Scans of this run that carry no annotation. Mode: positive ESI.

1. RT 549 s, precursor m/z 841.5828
87.0442 = 56, 117.0893 = 10, 157.1250 = 10, 337.1066 = 20, 591.3719 = 10, 765.4929 = 10, 798.5523 = 11, 820.5469 = 20, 821.0554 = 22, 838.5614 = 9, 838.5950 = 13, 839.1198 = 9, 839.6154 = 14, 841.5816 = 100

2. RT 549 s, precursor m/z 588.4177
117.0904 = 100, 157.0947 = 37, 175.1354 = 62, 186.1223 = 63, 215.1483 = 41, 235.1590 = 34, 267.1758 = 61, 273.1846 = 48, 286.8633 = 34, 389.2453 = 38, 447.2896 = 57, 505.3372 = 43, 525.3583 = 51, 563.3752 = 42

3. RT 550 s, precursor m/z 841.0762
87.0437 = 69, 117.0925 = 19, 145.0827 = 13, 175.1271 = 11, 203.1250 = 11, 229.1381 = 12, 337.1046 = 19, 791.5343 = 15, 820.5547 = 28, 821.0560 = 44, 837.5633 = 12, 838.6022 = 19, 839.1023 = 22, 841.0835 = 100

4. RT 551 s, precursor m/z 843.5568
81.0310 = 3, 87.0442 = 14, 229.1437 = 3, 258.1624 = 3, 337.1082 = 3, 365.1380 = 3, 591.3800 = 3, 807.9991 = 3, 820.5555 = 8, 821.0528 = 6, 841.0815 = 30, 841.5763 = 37, 841.9136 = 4, 843.5585 = 100

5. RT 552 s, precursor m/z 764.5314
87.0434 = 10, 99.0797 = 7, 117.0896 = 10, 175.1334 = 14, 215.1448 = 6, 233.1766 = 13, 247.8315 = 8, 273.1861 = 7, 331.2240 = 7, 679.4655 = 11, 762.5285 = 24, 762.8691 = 21, 763.0134 = 11, 764.5291 = 100

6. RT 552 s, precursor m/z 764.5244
115.0751 = 6, 117.0895 = 8, 157.1230 = 8, 166.1265 = 6, 175.1310 = 11, 233.1757 = 8, 264.1817 = 9, 325.2156 = 7, 363.9203 = 6, 467.3026 = 6, 762.5229 = 17, 762.8716 = 30, 763.0128 = 17, 764.5294 = 100

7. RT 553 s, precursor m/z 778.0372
117.0905 = 25, 184.0748 = 11, 186.1234 = 12, 203.1263 = 9, 233.1754 = 9, 337.1059 = 14, 447.2919 = 10, 693.9814 = 28, 698.9797 = 10, 774.1827 = 10, 775.0491 = 16, 775.5674 = 13, 776.0682 = 12, 778.0373 = 100

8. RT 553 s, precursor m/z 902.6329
87.0430 = 12, 244.1665 = 7, 337.1100 = 6, 587.5536 = 11, 680.4752 = 7, 737.5223 = 7, 899.1329 = 5, 899.6080 = 13, 899.6563 = 10, 900.1411 = 19, 900.5920 = 9, 900.6487 = 16, 901.1310 = 7, 902.6269 = 100

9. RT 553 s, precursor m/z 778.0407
99.0796 = 10, 175.1337 = 11, 233.1743 = 9, 264.1835 = 10, 315.9539 = 7, 325.7310 = 7, 641.4392 = 8, 669.4550 = 9, 693.9807 = 27, 736.0390 = 9, 756.5275 = 9, 775.0573 = 20, 775.5731 = 17, 778.0395 = 100

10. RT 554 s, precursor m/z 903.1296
99.0803 = 3, 117.0886 = 3, 175.1331 = 5, 233.1800 = 5, 244.1683 = 3, 291.2136 = 3, 505.3375 = 7, 899.1290 = 4, 899.6231 = 5, 900.1425 = 19, 900.6450 = 23, 901.1523 = 17, 901.6133 = 25, 903.1273 = 100

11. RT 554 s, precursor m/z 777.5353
81.0308 = 5, 87.0433 = 6, 117.0889 = 6, 157.1025 = 5, 206.1384 = 5, 255.1560 = 6, 302.7074 = 5, 345.2334 = 6, 693.9933 = 7, 736.0410 = 5, 757.0084 = 5, 775.0492 = 12, 775.5691 = 20, 777.5375 = 100

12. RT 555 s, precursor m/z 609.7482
99.0808 = 5, 117.0892 = 5, 186.1290 = 4, 215.1430 = 5, 233.1761 = 4, 255.1773 = 4, 286.8131 = 4, 379.3337 = 4, 505.3400 = 4, 516.3495 = 6, 525.3469 = 5, 563.3842 = 4, 606.4219 = 5, 609.7458 = 100

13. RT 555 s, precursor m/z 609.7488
87.0429 = 4, 101.0988 = 6, 117.0915 = 8, 175.1284 = 6, 186.1264 = 5, 215.1442 = 6, 244.1643 = 5, 247.8332 = 5, 248.1639 = 8, 255.1563 = 4, 282.2769 = 4, 306.2074 = 5, 606.4109 = 4, 609.7524 = 100

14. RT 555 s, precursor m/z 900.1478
87.0436 = 14, 115.0770 = 13, 117.0901 = 29, 186.1255 = 15, 235.1628 = 11, 371.2333 = 11, 563.3920 = 16, 621.4263 = 16, 679.4659 = 13, 737.5195 = 20, 815.5584 = 15, 841.5844 = 13, 897.6723 = 16, 900.1509 = 100

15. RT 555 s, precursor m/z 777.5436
117.0887 = 9, 157.1238 = 7, 175.1301 = 4, 200.1231 = 5, 206.1382 = 7, 233.1761 = 8, 505.3444 = 5, 693.9937 = 9, 736.0278 = 6, 737.0406 = 6, 774.0478 = 5, 775.0575 = 11, 775.5594 = 13, 777.5372 = 100

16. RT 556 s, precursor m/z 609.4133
99.0805 = 5, 115.0725 = 3, 117.0875 = 3, 175.1356 = 4, 186.1234 = 6, 215.1433 = 3, 228.8160 = 3, 233.1727 = 2, 244.1676 = 3, 248.1662 = 5, 267.1798 = 3, 389.2701 = 4, 438.2897 = 3, 609.4135 = 100

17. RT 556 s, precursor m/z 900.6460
99.0782 = 20, 115.0768 = 14, 117.0901 = 18, 175.1337 = 33, 389.2513 = 14, 505.3365 = 21, 563.3828 = 25, 621.4182 = 23, 737.5016 = 20, 795.5411 = 19, 898.1752 = 21, 898.9918 = 14, 899.1377 = 31, 900.6457 = 100

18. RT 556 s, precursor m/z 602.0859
108.0865 = 29, 117.0909 = 100, 175.1360 = 29, 186.1300 = 25, 215.1464 = 51, 233.1770 = 37, 273.1884 = 29, 319.1917 = 34, 351.2281 = 25, 380.7539 = 28, 447.2921 = 42, 467.3143 = 36, 505.3384 = 29, 600.0604 = 25

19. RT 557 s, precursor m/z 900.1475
117.0910 = 14, 175.1321 = 11, 302.2065 = 11, 447.2929 = 14, 505.3330 = 11, 505.3620 = 10, 563.3742 = 10, 621.4190 = 13, 679.4556 = 11, 737.5024 = 14, 795.5428 = 15, 853.5686 = 11, 897.6642 = 10, 900.1480 = 100

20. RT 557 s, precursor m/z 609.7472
99.0831 = 4, 117.0929 = 7, 186.1255 = 5, 248.1622 = 3, 248.2021 = 2, 267.1776 = 9, 286.8607 = 3, 291.2191 = 3, 360.2475 = 3, 563.3774 = 5, 564.3900 = 3, 607.4321 = 3, 608.0970 = 3, 609.7503 = 100

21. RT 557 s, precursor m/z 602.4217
81.0309 = 100, 99.0810 = 76, 117.0915 = 96, 175.1332 = 100, 215.1453 = 87, 233.1739 = 51, 247.8256 = 69, 267.1725 = 47, 331.2108 = 52, 380.2513 = 49, 389.2546 = 56, 447.2987 = 52, 525.3393 = 66, 563.3761 = 47

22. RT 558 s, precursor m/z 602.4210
81.0323 = 50, 87.0428 = 31, 117.0916 = 100, 157.1232 = 35, 175.1314 = 39, 186.1232 = 54, 215.1448 = 40, 233.1734 = 33, 244.1693 = 44, 247.8310 = 52, 302.2105 = 29, 389.2541 = 47, 447.2917 = 56, 563.3756 = 30

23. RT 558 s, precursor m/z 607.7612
81.0299 = 43, 117.0927 = 58, 157.1072 = 39, 215.1447 = 61, 247.8303 = 54, 267.1790 = 100, 273.1899 = 49, 305.8774 = 38, 371.2422 = 50, 389.2466 = 57, 438.2828 = 33, 505.3460 = 65, 604.4024 = 40, 605.3961 = 41

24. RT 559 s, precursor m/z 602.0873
81.0303 = 65, 87.0447 = 59, 99.0811 = 85, 101.0951 = 55, 115.0740 = 74, 117.0921 = 86, 175.1354 = 100, 186.1250 = 69, 244.1660 = 64, 247.8298 = 61, 389.2539 = 75, 438.2879 = 57, 447.2946 = 99, 599.7325 = 64

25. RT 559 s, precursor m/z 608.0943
117.0882 = 66, 157.1026 = 47, 186.1224 = 46, 200.1177 = 50, 233.1740 = 47, 244.1668 = 47, 247.8306 = 66, 248.1695 = 64, 267.1758 = 100, 322.1994 = 46, 389.2482 = 88, 409.7666 = 48, 447.3060 = 74, 608.0945 = 45

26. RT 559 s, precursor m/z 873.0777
81.0315 = 4, 87.0437 = 10, 99.0792 = 4, 117.0904 = 4, 533.2510 = 7, 592.2606 = 4, 593.2780 = 5, 849.5812 = 6, 850.0786 = 5, 870.0974 = 26, 870.6014 = 32, 871.1053 = 15, 871.5767 = 22, 873.0803 = 100

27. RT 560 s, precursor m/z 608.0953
81.0298 = 100, 99.0775 = 74, 117.0920 = 78, 175.1329 = 63, 233.1710 = 49, 267.1774 = 79, 380.7556 = 53, 389.2529 = 65, 447.2969 = 77, 467.3125 = 58, 496.3343 = 66, 505.3356 = 100, 563.3773 = 71, 605.4099 = 50

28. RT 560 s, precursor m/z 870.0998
87.0444 = 54, 175.1315 = 18, 203.1266 = 20, 533.2578 = 18, 592.2641 = 23, 593.2822 = 30, 594.2849 = 14, 595.2792 = 15, 849.5760 = 23, 850.0754 = 23, 850.5897 = 20, 865.5989 = 14, 868.1220 = 11, 870.1016 = 100

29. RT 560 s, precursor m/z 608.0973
81.0313 = 48, 99.0803 = 40, 117.0898 = 57, 175.1330 = 61, 186.1253 = 100, 215.1460 = 64, 233.1746 = 35, 247.8302 = 92, 267.1794 = 60, 273.1919 = 38, 305.8710 = 50, 438.2896 = 39, 447.2906 = 46, 467.3059 = 37

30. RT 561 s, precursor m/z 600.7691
81.0312 = 76, 117.0907 = 100, 157.1048 = 62, 175.1342 = 57, 215.1453 = 97, 247.8275 = 72, 248.1648 = 81, 380.2485 = 88, 389.2511 = 95, 409.2705 = 58, 438.7941 = 73, 447.2970 = 97, 496.8307 = 58, 505.3344 = 54

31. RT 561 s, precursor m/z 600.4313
81.0300 = 51, 99.0804 = 37, 117.0910 = 100, 186.1272 = 83, 244.1639 = 41, 247.8330 = 70, 248.1614 = 40, 267.1747 = 44, 331.2118 = 38, 389.2457 = 58, 438.2882 = 37, 447.2933 = 56, 467.3102 = 38, 505.3341 = 71

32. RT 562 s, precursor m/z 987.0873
337.1058 = 5, 901.6332 = 4, 902.1084 = 5, 902.6235 = 91, 903.1254 = 100, 903.6260 = 51, 904.1356 = 19, 904.6281 = 11, 983.6340 = 3

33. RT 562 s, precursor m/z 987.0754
337.0969 = 5, 902.0974 = 3, 902.5250 = 5, 902.6252 = 100, 903.0292 = 4, 903.1289 = 90, 903.6290 = 43, 904.1299 = 28, 904.6353 = 12, 905.1232 = 6

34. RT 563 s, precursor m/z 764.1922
101.0711 = 5, 117.0870 = 6, 157.1214 = 5, 175.1266 = 5, 438.2833 = 6, 467.3161 = 11, 496.3323 = 6, 505.3261 = 6, 525.3514 = 6, 737.5126 = 7, 738.5057 = 5, 761.5696 = 6, 762.5411 = 17, 764.1951 = 100

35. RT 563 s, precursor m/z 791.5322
157.1232 = 21, 173.1160 = 10, 206.1391 = 10, 261.1679 = 8, 273.2089 = 8, 420.2604 = 8, 537.3747 = 8, 768.4837 = 10, 768.5402 = 12, 769.0480 = 14, 787.5317 = 17, 789.0520 = 25, 789.5521 = 42, 791.5269 = 100

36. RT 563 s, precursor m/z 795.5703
115.0753 = 12, 117.0924 = 11, 157.1215 = 17, 190.8999 = 19, 227.2030 = 21, 233.1701 = 14, 235.1596 = 12, 264.1832 = 22, 747.4741 = 18, 791.5361 = 77, 792.0310 = 89, 792.5309 = 63, 793.0507 = 15, 793.4914 = 100

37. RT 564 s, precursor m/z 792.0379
87.0420 = 9, 99.0767 = 9, 101.0935 = 9, 117.0933 = 9, 157.1224 = 16, 175.1348 = 10, 190.9031 = 22, 215.1673 = 16, 337.1072 = 10, 689.4432 = 8, 789.0633 = 22, 789.5634 = 27, 790.0675 = 11, 792.0356 = 100

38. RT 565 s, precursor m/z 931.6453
157.1199 = 4, 175.1308 = 4, 261.1135 = 4, 337.0998 = 4, 487.3110 = 4, 563.3716 = 5, 679.4545 = 4, 843.5881 = 5, 845.0131 = 5, 929.1604 = 10, 929.1926 = 12, 929.3046 = 4, 929.6649 = 14, 931.6443 = 100

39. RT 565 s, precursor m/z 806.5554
87.0462 = 8, 99.0792 = 6, 154.0689 = 6, 190.9019 = 6, 215.1627 = 6, 258.1662 = 7, 261.1760 = 6, 322.2158 = 7, 331.2319 = 6, 802.5696 = 8, 802.6224 = 12, 804.0916 = 13, 804.5770 = 21, 806.5571 = 100

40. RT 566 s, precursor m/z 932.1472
115.0726 = 4, 117.0938 = 6, 291.2155 = 4, 505.3340 = 4, 795.5320 = 4, 844.0696 = 4, 853.5778 = 3, 911.6202 = 5, 928.6400 = 3, 929.1737 = 8, 929.6689 = 19, 930.1716 = 8, 930.6309 = 30, 932.1484 = 100

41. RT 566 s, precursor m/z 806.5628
87.0374 = 8, 101.0687 = 6, 115.0735 = 7, 117.0903 = 11, 157.1227 = 12, 203.1264 = 10, 233.1723 = 7, 365.1330 = 6, 802.6090 = 9, 803.6115 = 17, 804.0743 = 17, 804.1995 = 6, 804.5691 = 18, 806.5518 = 100

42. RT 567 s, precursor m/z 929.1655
101.0684 = 18, 117.0913 = 61, 175.1340 = 23, 337.1017 = 28, 505.3330 = 23, 563.3705 = 21, 621.4320 = 19, 677.4520 = 21, 737.4889 = 27, 853.5757 = 25, 880.6199 = 19, 911.6232 = 24, 925.6258 = 16, 929.1736 = 100

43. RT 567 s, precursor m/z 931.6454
117.0909 = 3, 273.1902 = 3, 447.2914 = 2, 563.3708 = 2, 621.4163 = 2, 679.4623 = 2, 737.5057 = 3, 795.5368 = 2, 853.5842 = 2, 928.1557 = 3, 928.6555 = 4, 929.1718 = 17, 929.6715 = 19, 931.6442 = 100

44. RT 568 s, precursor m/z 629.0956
115.0762 = 4, 117.0929 = 13, 186.1223 = 4, 190.9115 = 4, 215.1433 = 9, 302.2094 = 4, 389.2456 = 5, 409.2669 = 4, 438.2876 = 5, 447.2937 = 7, 505.3352 = 4, 626.5133 = 4, 627.0964 = 5, 629.0963 = 100

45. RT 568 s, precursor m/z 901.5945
87.0440 = 20, 417.2453 = 3, 841.5659 = 3, 841.9285 = 4, 878.6043 = 8, 879.0915 = 9, 879.5898 = 7, 897.6400 = 3, 898.9490 = 4, 899.1226 = 27, 899.2868 = 3, 899.6180 = 28, 899.9763 = 4, 901.6008 = 100

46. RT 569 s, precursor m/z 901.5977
87.0439 = 16, 200.1242 = 3, 203.1305 = 2, 287.1859 = 3, 587.5516 = 2, 707.4561 = 2, 823.5347 = 2, 878.5908 = 10, 879.0956 = 9, 879.6020 = 4, 880.1046 = 2, 899.1237 = 22, 899.6262 = 23, 901.5972 = 100

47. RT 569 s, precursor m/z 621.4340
81.0309 = 37, 115.0744 = 29, 117.0902 = 31, 175.1325 = 26, 186.1254 = 43, 215.1452 = 30, 227.8108 = 24, 247.8264 = 26, 267.1811 = 45, 306.2089 = 29, 313.1960 = 32, 371.2422 = 23, 447.2957 = 36, 619.3659 = 100

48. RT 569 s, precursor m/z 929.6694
99.0790 = 13, 117.0914 = 16, 175.1332 = 16, 186.1238 = 11, 389.2506 = 11, 447.2941 = 18, 505.3339 = 15, 563.3719 = 9, 621.4252 = 20, 679.4633 = 14, 737.5061 = 15, 853.5834 = 12, 928.1672 = 17, 929.6724 = 100

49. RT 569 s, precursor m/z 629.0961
99.0821 = 4, 117.0920 = 6, 190.9050 = 3, 215.1455 = 4, 267.1776 = 4, 273.1904 = 3, 302.2089 = 3, 305.8730 = 5, 325.2227 = 3, 505.3380 = 4, 563.3802 = 4, 621.4189 = 3, 627.4386 = 2, 629.0956 = 100

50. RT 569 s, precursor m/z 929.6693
117.0910 = 14, 175.1322 = 13, 371.2479 = 15, 505.3366 = 22, 563.3760 = 22, 621.4192 = 25, 679.4660 = 16, 737.5004 = 19, 738.5070 = 12, 795.5384 = 14, 853.5819 = 14, 926.6756 = 16, 928.1602 = 17, 929.6697 = 100

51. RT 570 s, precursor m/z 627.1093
81.0306 = 61, 117.0909 = 96, 175.1328 = 54, 186.1252 = 53, 215.1474 = 73, 233.1747 = 90, 244.1683 = 69, 247.8273 = 61, 267.1756 = 83, 273.1816 = 78, 325.2187 = 69, 409.2719 = 56, 563.3770 = 100, 621.4185 = 68

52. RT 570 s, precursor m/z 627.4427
99.0793 = 40, 117.0906 = 98, 186.1222 = 100, 233.1735 = 80, 247.8277 = 51, 267.1781 = 45, 380.2471 = 42, 389.2519 = 63, 409.2693 = 61, 447.2914 = 89, 505.3370 = 69, 525.3648 = 46, 563.3877 = 38, 621.4203 = 79

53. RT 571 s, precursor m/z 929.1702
117.0906 = 8, 175.1353 = 7, 389.2532 = 8, 447.2962 = 9, 505.3355 = 11, 563.3775 = 10, 621.4214 = 11, 679.4609 = 14, 737.4966 = 9, 738.5042 = 9, 795.5383 = 8, 853.5945 = 8, 927.1888 = 10, 929.1674 = 100

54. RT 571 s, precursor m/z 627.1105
99.0816 = 52, 117.0926 = 63, 175.1327 = 57, 186.1255 = 40, 215.1452 = 42, 244.1652 = 49, 247.8297 = 74, 267.1759 = 71, 305.8716 = 100, 389.2520 = 48, 409.2689 = 41, 505.3319 = 53, 563.3720 = 58, 621.4162 = 86

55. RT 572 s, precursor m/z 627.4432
117.0910 = 100, 186.1239 = 92, 215.1446 = 77, 247.8315 = 72, 267.1783 = 82, 286.8586 = 53, 305.8716 = 69, 389.2549 = 70, 447.2959 = 61, 467.3126 = 54, 505.3376 = 87, 563.3786 = 56, 621.4184 = 59, 627.4423 = 53

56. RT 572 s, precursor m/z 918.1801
99.0799 = 60, 117.0906 = 83, 175.1327 = 100, 233.1767 = 53, 244.1660 = 61, 273.1873 = 66, 302.2093 = 54, 331.2310 = 50, 447.2946 = 69, 621.4174 = 57, 679.4568 = 63, 737.4993 = 54, 789.9892 = 79, 916.6243 = 71

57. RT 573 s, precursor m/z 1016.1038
87.0439 = 4, 865.1153 = 3, 930.6566 = 4, 931.1357 = 8, 931.6457 = 88, 932.1475 = 100, 932.6514 = 67, 933.1412 = 24, 933.6537 = 10, 1012.1737 = 4

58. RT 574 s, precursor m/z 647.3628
337.1051 = 100, 338.1115 = 13, 645.4487 = 3, 647.3666 = 44

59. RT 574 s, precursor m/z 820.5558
157.1189 = 10, 233.1743 = 7, 353.2379 = 7, 764.1912 = 13, 764.5366 = 10, 765.1953 = 8, 765.5451 = 13, 797.5493 = 21, 816.5668 = 19, 817.5621 = 8, 817.7038 = 13, 818.0753 = 27, 818.5782 = 21, 820.5546 = 100

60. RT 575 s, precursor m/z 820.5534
99.0815 = 9, 157.1237 = 8, 177.1193 = 6, 764.5292 = 13, 764.8662 = 15, 765.5311 = 7, 797.5554 = 14, 798.0567 = 7, 817.0963 = 6, 817.5806 = 7, 817.7185 = 15, 818.0844 = 29, 818.5784 = 21, 820.5546 = 100

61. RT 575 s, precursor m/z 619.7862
81.0295 = 39, 99.0802 = 44, 117.0901 = 66, 186.1271 = 50, 215.1460 = 67, 233.1756 = 41, 247.8319 = 42, 273.1882 = 77, 389.2528 = 56, 409.2712 = 47, 447.2932 = 100, 467.3108 = 64, 467.8130 = 45, 505.3339 = 47

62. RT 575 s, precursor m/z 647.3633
117.0890 = 5, 190.8996 = 4, 267.1871 = 3, 273.1862 = 3, 336.8751 = 3, 337.0605 = 5, 337.1048 = 100, 338.1085 = 4, 644.7674 = 3, 647.3639 = 22

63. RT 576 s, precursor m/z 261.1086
90.9796 = 44, 133.9747 = 36, 190.9844 = 40, 192.8761 = 100, 204.8608 = 56, 228.8903 = 100, 238.8490 = 32, 238.8864 = 42, 239.8875 = 50, 251.8838 = 48, 251.9038 = 48, 255.8963 = 36, 256.8887 = 70

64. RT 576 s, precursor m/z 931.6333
175.1337 = 2, 447.2950 = 2, 505.3358 = 2, 563.3756 = 2, 621.4203 = 4, 679.4594 = 3, 737.5004 = 3, 795.5442 = 2, 854.5828 = 2, 928.1481 = 4, 928.6381 = 3, 929.1669 = 14, 929.6703 = 14, 931.6463 = 100

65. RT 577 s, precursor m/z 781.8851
87.0439 = 25, 117.0891 = 20, 175.1326 = 26, 286.8532 = 17, 447.2890 = 17, 496.3336 = 27, 496.8316 = 21, 679.4688 = 22, 693.9966 = 22, 719.9750 = 19, 778.5394 = 28, 779.5450 = 20, 780.2386 = 22, 781.8856 = 100

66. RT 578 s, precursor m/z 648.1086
81.0320 = 3, 186.1212 = 4, 337.1059 = 100, 338.1085 = 8, 365.1345 = 3, 646.4287 = 5, 648.1097 = 40

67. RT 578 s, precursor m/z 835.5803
99.0813 = 10, 117.0900 = 10, 337.1110 = 9, 380.7487 = 9, 467.3096 = 10, 496.3311 = 9, 583.3894 = 8, 782.8531 = 9, 783.1874 = 10, 783.8947 = 8, 784.2083 = 8, 833.0966 = 20, 833.5963 = 16, 835.5792 = 100

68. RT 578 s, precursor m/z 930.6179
87.0440 = 10, 117.0897 = 4, 175.1320 = 3, 505.3365 = 3, 563.3736 = 5, 621.4214 = 6, 679.4637 = 5, 737.4971 = 5, 907.6199 = 7, 908.1217 = 8, 908.6312 = 3, 928.1407 = 29, 928.6449 = 26, 930.6220 = 100

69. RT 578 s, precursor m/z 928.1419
87.0439 = 48, 115.0769 = 17, 233.1740 = 17, 389.2543 = 17, 505.3415 = 19, 563.3693 = 20, 679.4616 = 27, 737.5031 = 35, 907.6144 = 51, 908.1160 = 58, 908.6122 = 39, 924.0079 = 27, 926.1619 = 17, 928.1450 = 100

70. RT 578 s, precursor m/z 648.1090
87.0414 = 4, 117.0898 = 8, 175.1352 = 4, 186.1254 = 5, 215.1467 = 4, 267.1764 = 4, 313.2044 = 5, 337.1061 = 100, 338.1096 = 15, 505.3369 = 6, 612.9177 = 4, 645.5016 = 4, 646.4535 = 4, 648.1085 = 65

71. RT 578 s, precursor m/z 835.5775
157.1232 = 16, 206.1373 = 9, 305.8822 = 8, 337.0963 = 11, 389.2507 = 9, 409.7697 = 9, 438.2932 = 12, 447.3023 = 11, 783.5329 = 17, 783.8656 = 12, 795.5391 = 12, 833.0891 = 11, 833.6017 = 14, 835.5760 = 100

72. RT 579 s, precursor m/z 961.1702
101.0704 = 5, 175.1344 = 5, 337.1063 = 10, 792.5969 = 7, 793.5264 = 4, 793.6052 = 6, 956.9719 = 5, 957.6940 = 7, 958.1837 = 16, 958.6923 = 16, 959.1914 = 6, 959.2538 = 4, 959.6561 = 31, 961.1696 = 100

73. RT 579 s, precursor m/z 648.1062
81.0313 = 5, 99.0811 = 5, 147.0521 = 3, 215.1421 = 5, 247.8298 = 4, 337.1043 = 88, 338.1118 = 14, 363.9134 = 5, 525.3569 = 4, 641.1107 = 4, 645.4450 = 4, 645.5043 = 3, 646.4341 = 6, 648.1084 = 100

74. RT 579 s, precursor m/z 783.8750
81.0321 = 4, 87.0425 = 7, 157.1231 = 7, 187.0337 = 4, 247.8367 = 4, 286.8631 = 4, 438.7947 = 6, 737.5134 = 5, 780.5273 = 4, 781.2158 = 13, 781.5484 = 8, 781.8883 = 21, 782.2126 = 16, 783.8723 = 100

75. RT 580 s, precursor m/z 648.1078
81.0285 = 4, 99.0810 = 3, 117.0902 = 6, 175.1303 = 4, 186.1276 = 7, 247.8315 = 5, 267.1766 = 5, 302.2088 = 3, 337.1053 = 58, 338.1057 = 9, 445.2773 = 3, 563.3736 = 3, 646.4412 = 6, 648.1085 = 100

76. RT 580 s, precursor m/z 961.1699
337.1051 = 3, 619.4005 = 2, 679.4514 = 4, 737.5057 = 3, 795.5488 = 5, 803.5139 = 2, 853.5851 = 3, 957.1410 = 3, 957.1892 = 3, 958.1844 = 17, 958.6942 = 16, 959.1904 = 12, 959.6611 = 34, 961.1675 = 100

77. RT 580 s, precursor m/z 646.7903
117.0907 = 18, 175.1355 = 9, 215.1467 = 12, 233.1713 = 7, 247.8270 = 7, 267.1776 = 8, 305.8750 = 8, 337.1046 = 100, 338.1038 = 7, 389.2481 = 11, 438.2891 = 10, 496.3305 = 6, 505.3369 = 7, 563.3705 = 7

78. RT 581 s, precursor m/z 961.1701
117.0906 = 2, 273.1806 = 2, 505.3336 = 2, 563.3782 = 2, 679.4542 = 3, 795.5399 = 2, 853.5763 = 2, 957.1693 = 3, 957.6751 = 7, 958.1882 = 17, 958.6876 = 17, 959.2006 = 8, 959.6590 = 20, 961.1695 = 100

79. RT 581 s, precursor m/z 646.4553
117.0901 = 16, 215.1483 = 17, 244.1686 = 16, 247.8279 = 27, 273.1884 = 12, 305.8728 = 14, 313.1981 = 15, 331.2168 = 14, 337.1042 = 100, 438.8005 = 14, 447.2921 = 18, 505.3392 = 16, 621.4150 = 19, 646.4588 = 16

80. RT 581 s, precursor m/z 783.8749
87.0425 = 10, 115.0748 = 4, 117.0908 = 5, 157.1257 = 4, 380.2442 = 4, 447.2997 = 6, 496.3311 = 8, 505.3444 = 4, 737.5092 = 7, 776.5572 = 4, 781.5329 = 14, 781.8887 = 14, 782.2185 = 19, 783.8781 = 100

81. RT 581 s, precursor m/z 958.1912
117.0921 = 15, 175.1326 = 34, 233.1764 = 18, 331.2099 = 16, 447.2904 = 39, 563.3728 = 20, 564.3771 = 16, 621.4209 = 21, 679.4559 = 21, 680.4655 = 16, 737.5039 = 35, 955.7298 = 16, 956.2147 = 19, 958.1968 = 100

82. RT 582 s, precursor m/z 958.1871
99.0805 = 28, 117.0915 = 23, 447.2979 = 24, 505.3362 = 26, 563.3793 = 33, 621.4295 = 23, 622.4355 = 17, 679.4575 = 20, 737.5040 = 25, 793.5176 = 16, 795.5424 = 34, 853.5869 = 28, 955.7217 = 16, 958.1891 = 100

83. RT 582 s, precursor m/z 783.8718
87.0451 = 8, 117.0880 = 6, 175.1338 = 5, 331.2247 = 4, 363.9169 = 4, 389.2491 = 5, 525.8521 = 5, 554.8711 = 6, 737.5053 = 4, 781.2097 = 7, 781.5352 = 7, 781.8817 = 15, 782.2233 = 20, 783.8742 = 100

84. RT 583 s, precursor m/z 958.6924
87.0456 = 14, 99.0791 = 13, 117.0917 = 13, 447.2925 = 21, 505.3363 = 22, 563.3794 = 24, 621.4193 = 25, 679.4622 = 29, 737.4993 = 35, 795.5419 = 19, 796.5444 = 14, 853.5906 = 18, 911.6260 = 13, 958.6945 = 100

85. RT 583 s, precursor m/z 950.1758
101.0954 = 31, 117.0903 = 69, 175.1321 = 68, 215.1467 = 30, 244.1702 = 33, 302.2121 = 36, 621.4177 = 45, 679.4603 = 46, 737.5061 = 39, 795.5392 = 40, 945.6422 = 46, 946.1453 = 100, 946.6512 = 69, 947.1514 = 38

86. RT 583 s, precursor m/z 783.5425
87.0450 = 5, 117.0884 = 10, 186.1275 = 5, 233.1720 = 6, 467.3085 = 7, 496.3334 = 6, 525.3551 = 7, 563.3911 = 6, 779.5161 = 8, 780.8831 = 5, 781.2090 = 8, 781.5450 = 16, 781.8857 = 22, 783.5386 = 100

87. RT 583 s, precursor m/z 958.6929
87.0438 = 8, 99.0809 = 9, 175.1356 = 10, 447.2937 = 9, 505.3409 = 8, 621.4150 = 10, 679.4624 = 9, 737.4991 = 11, 738.5074 = 8, 911.6274 = 7, 956.2185 = 7, 956.7153 = 7, 957.1816 = 9, 958.6936 = 100

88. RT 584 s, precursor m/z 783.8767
117.0875 = 5, 157.1231 = 4, 273.1831 = 5, 305.8701 = 4, 438.2914 = 7, 447.2910 = 5, 467.3098 = 5, 525.8504 = 4, 679.4653 = 4, 737.5067 = 4, 781.5356 = 5, 781.8907 = 16, 782.2244 = 17, 783.8760 = 100

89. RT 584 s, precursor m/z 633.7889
87.0463 = 35, 99.0803 = 28, 108.0865 = 78, 117.0889 = 38, 157.1203 = 28, 166.1283 = 65, 175.1327 = 100, 186.1226 = 36, 215.1514 = 46, 233.1729 = 86, 244.1696 = 40, 309.2817 = 34, 631.4055 = 58, 631.4924 = 31

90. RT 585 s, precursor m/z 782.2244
81.0305 = 39, 87.0444 = 33, 99.0819 = 25, 117.0879 = 27, 233.1783 = 34, 467.8128 = 36, 525.3526 = 25, 554.3705 = 25, 612.4091 = 28, 679.4613 = 20, 737.5077 = 39, 779.5118 = 30, 780.5676 = 20, 782.2219 = 100

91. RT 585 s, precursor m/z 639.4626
117.0900 = 86, 175.1335 = 57, 186.1252 = 61, 247.8297 = 100, 273.1864 = 47, 342.2185 = 48, 380.2450 = 60, 389.2494 = 61, 409.2677 = 96, 438.2896 = 95, 447.2945 = 60, 496.3346 = 55, 505.3327 = 54, 637.1854 = 58

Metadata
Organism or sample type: Homo sapiens
Mass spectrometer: maXis
Study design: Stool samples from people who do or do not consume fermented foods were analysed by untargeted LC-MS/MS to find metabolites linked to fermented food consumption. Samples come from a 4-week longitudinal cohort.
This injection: material: feces
Project: Danone fermentation study
Accession: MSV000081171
